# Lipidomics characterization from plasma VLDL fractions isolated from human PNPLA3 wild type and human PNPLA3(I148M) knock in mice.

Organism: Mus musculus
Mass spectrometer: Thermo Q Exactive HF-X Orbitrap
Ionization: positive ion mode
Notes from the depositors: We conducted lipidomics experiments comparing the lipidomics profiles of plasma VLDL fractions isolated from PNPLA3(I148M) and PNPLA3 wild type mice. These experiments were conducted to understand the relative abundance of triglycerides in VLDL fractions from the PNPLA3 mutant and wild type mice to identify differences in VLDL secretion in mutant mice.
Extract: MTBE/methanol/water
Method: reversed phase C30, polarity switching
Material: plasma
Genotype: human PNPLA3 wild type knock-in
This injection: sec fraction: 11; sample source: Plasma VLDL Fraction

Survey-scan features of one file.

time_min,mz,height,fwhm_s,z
22.91,255.1062,9.7e5,152,-
23.49,376.3187,5.6e5,148,-
23.59,285.1308,1.0e6,154,-
23.98,705.6391,7.1e5,147,-
23.98,517.2566,5.1e5,147,-
24.00,760.6666,7.0e5,147,-
24.04,250.1778,1.0e6,150,-
24.10,253.0907,6.2e6,388,-
24.10,267.1064,6.0e6,385,-
24.10,205.1296,1.4e6,247,-
24.29,724.6052,5.7e6,148,-
24.29,546.2856,4.7e5,153,1
24.30,707.6068,3.8e6,149,-
24.33,443.1831,4.9e5,148,-
24.39,1005.8580,1.4e6,148,-
24.53,271.1515,2.6e6,156,-
24.53,408.3086,1.4e6,150,-
24.55,725.6085,1.5e6,148,-
24.70,254.0941,6.0e5,153,-
24.72,703.6315,5.8e6,149,1
24.72,1006.8613,1.0e6,148,-
24.74,739.5731,5.0e5,142,1
24.88,679.5757,7.9e5,149,-
24.88,709.6137,4.8e5,149,-
24.93,774.6921,5.3e5,311,-
24.99,985.8847,7.4e5,269,-
25.02,723.6019,1.1e7,148,-
25.02,343.1727,2.0e6,152,-
25.02,721.5860,1.0e6,148,1
25.02,310.2352,6.9e5,149,-
25.02,411.3513,5.3e5,221,-
25.02,253.1407,5.0e5,328,-
25.03,786.6849,5.9e5,148,-
25.07,688.6398,5.4e5,150,-
25.09,215.1254,8.0e5,160,-
25.15,708.6101,1.9e6,149,-
25.15,268.1098,5.8e5,246,-
25.26,275.1233,6.5e5,152,-
25.29,202.1299,1.5e6,271,-
25.29,297.1221,4.7e5,245,-
25.31,225.0959,5.8e6,153,1
25.31,327.2505,3.3e6,153,1
25.31,303.1175,1.6e6,155,1
25.31,355.2817,1.1e6,152,-
25.31,253.1272,7.9e5,158,-
25.32,239.1115,2.1e7,8,1
25.32,203.1139,6.8e6,10,1
25.32,201.1347,6.4e6,7,1
25.32,209.1020,5.1e6,8,1
25.32,253.1659,4.4e6,7,1
25.32,217.1047,2.4e6,155,1
25.32,273.1669,2.2e6,9,1
25.32,371.2769,1.5e6,10,1
25.32,208.1195,1.5e6,11,-
25.32,206.1038,1.3e6,10,-
25.32,281.1972,1.3e6,10,-
25.32,215.1504,1.2e6,10,-
25.32,213.0870,9.5e5,5,-
25.32,226.1913,6.5e5,7,-
25.32,231.1452,6.2e5,9,-
25.32,443.3349,5.5e5,8,-
25.32,415.3034,5.4e5,9,-
25.32,277.1404,5.4e5,30,-
25.32,214.1299,5.1e5,11,-
25.34,217.1296,1.7e7,8,1
25.34,239.1501,4.8e6,7,1
25.34,213.1346,2.7e6,7,-
25.34,229.1296,1.7e6,11,-
25.34,255.1564,1.1e6,31,-
25.34,279.2543,1.0e6,21,-
25.34,301.1617,9.3e5,7,-
25.34,251.1115,8.8e5,157,-
25.34,399.3084,8.5e5,10,-
25.34,241.0957,6.9e5,16,-
25.34,311.1440,6.8e5,8,-
25.34,283.1762,6.8e5,11,-
25.34,243.1816,6.5e5,16,-
25.34,261.1309,6.4e5,16,-
25.34,260.1353,6.2e5,8,-
25.34,269.1972,6.0e5,21,-
25.34,293.2334,5.9e5,336,-
25.34,277.2386,5.8e5,11,-
25.34,295.2492,5.7e5,10,-
25.34,255.0751,5.5e5,12,-
25.34,279.1817,5.3e5,16,-
25.34,243.1454,5.1e5,13,-
25.34,221.1011,5.1e5,9,-
25.34,235.1188,5.0e5,9,-
25.34,254.1243,4.9e5,15,-
25.34,317.1569,4.8e5,14,-
25.35,205.1449,2.9e6,6,1
25.35,223.1186,2.0e6,7,-
25.35,353.1544,1.5e6,7,-
25.35,253.2022,1.4e6,13,-
25.35,255.0854,1.2e6,9,-
25.35,267.1815,1.2e6,10,-
25.35,267.2179,1.1e6,19,-
25.35,241.1659,1.1e6,22,-
25.35,279.2179,1.0e6,14,-
25.35,323.1451,8.5e5,9,-
25.35,265.1658,8.2e5,7,-
25.35,265.2023,7.6e5,14,-
25.35,313.1616,6.4e5,7,-
25.35,289.1616,6.4e5,7,-
25.35,243.1114,5.8e5,35,-
25.35,268.1767,5.4e5,14,-
25.35,362.9263,5.1e5,6,-
25.35,355.2088,4.8e5,6,-
25.37,225.1347,9.6e6,6,1
25.37,211.1192,7.8e6,6,1
25.37,237.1710,6.6e6,6,1
25.37,341.1932,4.2e6,6,1
25.37,226.9515,3.0e6,6,-
25.37,207.1605,2.9e6,7,1
25.37,315.1775,2.7e6,7,-
25.37,251.1866,2.6e6,7,1
25.37,331.1724,2.0e6,6,-
25.37,227.1502,1.8e6,9,-
25.37,237.1346,1.4e6,7,-
25.37,285.1669,1.2e6,10,-
25.37,329.1931,9.8e5,7,-
25.37,367.1705,9.1e5,7,-
25.37,297.1669,8.9e5,8,-
25.37,294.9388,8.7e5,5,-
25.37,269.1720,8.2e5,27,-
25.37,249.1709,7.7e5,9,-
25.37,365.2047,7.5e5,6,-
25.37,269.1606,7.2e5,10,-
25.37,367.2088,6.9e5,7,-
25.37,335.2187,6.6e5,10,-
25.37,263.1867,6.0e5,12,-
25.37,413.2259,5.8e5,6,-
25.37,252.1817,5.7e5,19,-
25.37,293.2083,5.3e5,19,-
25.37,270.1560,5.0e5,8,-
25.37,439.2045,4.9e5,5,-
25.37,210.1349,4.9e5,10,-
25.37,272.9443,4.9e5,6,-
25.37,288.9219,4.7e5,6,-
25.38,211.1554,4.3e7,5,1
25.38,223.1918,5.4e6,6,1
25.38,223.1554,4.6e6,11,1
25.38,221.1398,3.1e6,7,1
25.38,209.1399,3.1e6,8,1
25.38,339.1774,2.9e6,7,1
25.38,325.1616,2.7e6,6,-
25.38,251.1503,2.6e6,7,1
25.38,353.1931,2.4e6,6,-
25.38,299.1825,2.1e6,11,1
25.38,235.1554,2.0e6,6,-
25.38,311.1824,1.8e6,7,-
25.38,327.1774,1.7e6,6,-
25.38,345.1882,1.7e6,6,-
25.38,281.1719,1.6e6,6,-
25.38,325.1981,1.6e6,8,-
25.38,240.1455,1.4e6,7,-
25.38,323.1824,1.4e6,7,-
25.38,339.2139,1.3e6,9,-
25.38,337.1603,1.3e6,8,-
25.38,215.1140,1.1e6,9,-
25.38,309.2031,1.1e6,10,-
25.38,313.1980,1.0e6,11,-
25.38,293.1719,1.0e6,11,-
25.38,268.1402,9.4e5,6,-
25.38,321.2031,9.3e5,10,-
25.38,353.2295,8.2e5,13,-
25.38,351.1770,8.0e5,5,-
25.38,283.1874,7.7e5,23,-
25.38,205.1701,7.3e5,9,-
25.38,226.1301,7.0e5,8,-
25.38,427.2416,6.5e5,6,-
25.38,349.2345,6.5e5,11,-
25.38,212.1513,6.5e5,11,-
25.38,255.1815,6.5e5,31,-
25.38,257.1608,6.2e5,11,-
25.38,363.2252,6.2e5,7,-
25.38,309.1667,6.0e5,10,-
25.38,425.2259,5.7e5,7,-
25.38,283.2128,5.6e5,14,-
25.38,429.2208,5.4e5,5,-
25.38,455.2356,5.1e5,8,-
25.38,443.2364,5.1e5,5,-
25.38,303.1565,4.9e5,5,-
25.39,252.1443,2.8e6,6,1
25.39,207.1243,2.3e6,7,-
25.39,238.1663,1.5e6,7,-
25.39,365.2409,1.3e6,6,-
25.39,337.2344,1.3e6,10,1
25.39,265.2135,1.2e6,8,-
25.39,254.1612,1.2e6,8,-
25.39,337.1981,1.0e6,7,-
25.39,345.2761,9.8e5,7,1
25.39,362.1508,8.7e5,32,-
25.39,307.1876,7.4e5,10,-
25.39,249.1547,7.2e5,10,-
25.39,319.2239,6.6e5,17,-
25.39,265.1771,6.4e5,11,-
25.39,379.2203,5.7e5,9,-
25.39,453.2202,5.6e5,5,-
25.39,356.2038,5.3e5,6,-
